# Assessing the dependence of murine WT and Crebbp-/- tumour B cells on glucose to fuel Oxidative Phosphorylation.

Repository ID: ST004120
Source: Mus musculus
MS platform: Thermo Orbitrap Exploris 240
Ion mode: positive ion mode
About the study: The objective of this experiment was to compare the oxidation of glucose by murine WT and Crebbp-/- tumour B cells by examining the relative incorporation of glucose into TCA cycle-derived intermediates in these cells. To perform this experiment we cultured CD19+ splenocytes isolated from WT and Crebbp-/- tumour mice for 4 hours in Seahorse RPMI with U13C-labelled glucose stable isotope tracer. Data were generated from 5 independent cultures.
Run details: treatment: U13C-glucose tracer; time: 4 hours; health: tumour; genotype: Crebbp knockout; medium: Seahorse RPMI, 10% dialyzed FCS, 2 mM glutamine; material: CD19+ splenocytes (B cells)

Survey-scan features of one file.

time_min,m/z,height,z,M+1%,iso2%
21.46,122.071,1.5e5,-,-,-
21.46,172.072,1.3e5,-,-,-
21.53,95.061,1.0e6,-,-,-
21.53,215.094,6.8e4,-,-,-
21.61,103.087,9.4e5,-,-,-
21.61,98.071,3.6e5,-,-,-
21.61,101.071,2.5e5,-,-,-
21.61,172.072,1.7e5,-,-,-
21.61,110.071,1.6e5,-,-,-
21.61,339.170,8.3e4,-,-,-
21.64,195.123,9.0e4,-,-,-
21.64,383.160,7.7e4,-,-,-
21.68,194.085,6.9e5,-,-,-
21.70,212.099,3.3e5,-,-,-
21.75,103.087,1.1e6,-,-,-
21.75,98.071,9.0e5,-,-,-
21.75,101.071,3.2e5,-,-,-
21.75,124.087,2.5e5,-,-,-
21.75,110.071,1.9e5,-,-,-
21.75,122.071,1.9e5,-,-,-
21.75,97.076,1.0e5,-,-,-
21.75,140.082,8.9e4,-,-,-
21.78,215.094,7.4e4,-,-,-
21.78,161.110,5.4e4,-,-,-
21.79,194.085,7.3e5,-,-,-
21.81,195.123,9.5e4,-,-,-
21.82,212.099,3.7e5,1,17,-
21.86,85.076,6.2e5,-,-,-
21.87,98.071,5.4e5,-,-,-
21.90,172.072,1.4e5,-,-,-
21.90,339.170,8.1e4,-,-,-
21.92,212.090,1.6e5,-,-,-
21.97,85.076,7.5e5,-,-,-
21.97,103.087,4.2e5,-,-,-
22.01,194.085,7.6e5,-,-,-
22.03,95.061,1.1e6,-,-,-
22.03,212.088,1.7e5,-,-,-
22.08,85.076,9.3e5,-,-,-
22.08,103.087,5.1e5,-,-,-
22.08,98.071,3.5e5,-,-,-
22.08,101.071,1.6e5,-,-,-
22.08,122.071,8.8e4,-,-,-
22.08,97.076,6.2e4,-,-,-
22.14,103.087,3.5e5,-,-,-
22.14,98.071,3.0e5,-,-,-
22.15,213.101,6.9e4,-,-,-
22.17,194.085,7.2e5,-,-,-
22.28,95.061,1.1e6,-,-,-
22.30,194.085,7.8e5,-,-,-
22.31,195.123,9.8e4,-,-,-
22.33,215.094,8.2e4,-,-,-
22.34,85.076,1.1e6,-,-,-
22.34,103.087,6.7e5,-,-,-
22.34,119.082,2.5e5,-,-,-
22.34,101.071,1.7e5,-,-,-
22.34,212.089,1.7e5,-,-,-
22.36,98.071,6.6e5,-,-,-
22.36,124.087,1.9e5,-,-,-
22.36,172.072,8.8e4,-,-,-
22.41,115.087,7.2e4,-,-,-
22.44,383.160,7.0e4,-,-,-
22.45,110.071,1.1e5,-,-,-
22.47,95.061,1.1e6,-,-,-
22.48,85.076,1.1e6,-,-,-
22.48,103.087,5.5e5,-,-,-
22.50,194.085,7.8e5,-,-,-
22.56,85.076,7.3e5,-,-,-
22.56,103.087,5.9e5,-,-,-
22.56,98.071,5.0e5,-,-,-
22.56,101.071,2.0e5,-,-,-
22.58,194.085,8.4e5,-,-,-
22.58,212.099,4.1e5,-,-,-
22.63,215.094,8.6e4,-,-,-
22.67,172.072,6.3e4,-,-,-
22.69,85.076,7.4e5,-,-,-
22.69,103.087,4.6e5,-,-,-
22.70,95.061,1.1e6,-,-,-
22.70,215.094,7.2e4,-,-,-
22.74,212.101,1.8e5,-,-,-
22.75,171.115,6.0e4,-,-,-
22.78,172.072,1.2e5,-,-,-
22.78,339.170,7.8e4,-,-,-
22.80,103.087,9.1e5,-,-,-
22.80,98.071,8.7e5,-,-,-
22.80,124.087,2.7e5,-,-,-
22.80,101.071,1.9e5,-,-,-
22.80,110.071,1.2e5,-,-,-
22.80,111.092,5.6e4,-,-,-
22.83,194.085,8.1e5,-,-,-
22.84,195.123,8.8e4,-,-,-
22.86,122.071,1.0e5,-,-,-
22.95,85.076,5.7e5,-,-,-
22.95,103.087,3.9e5,-,-,-
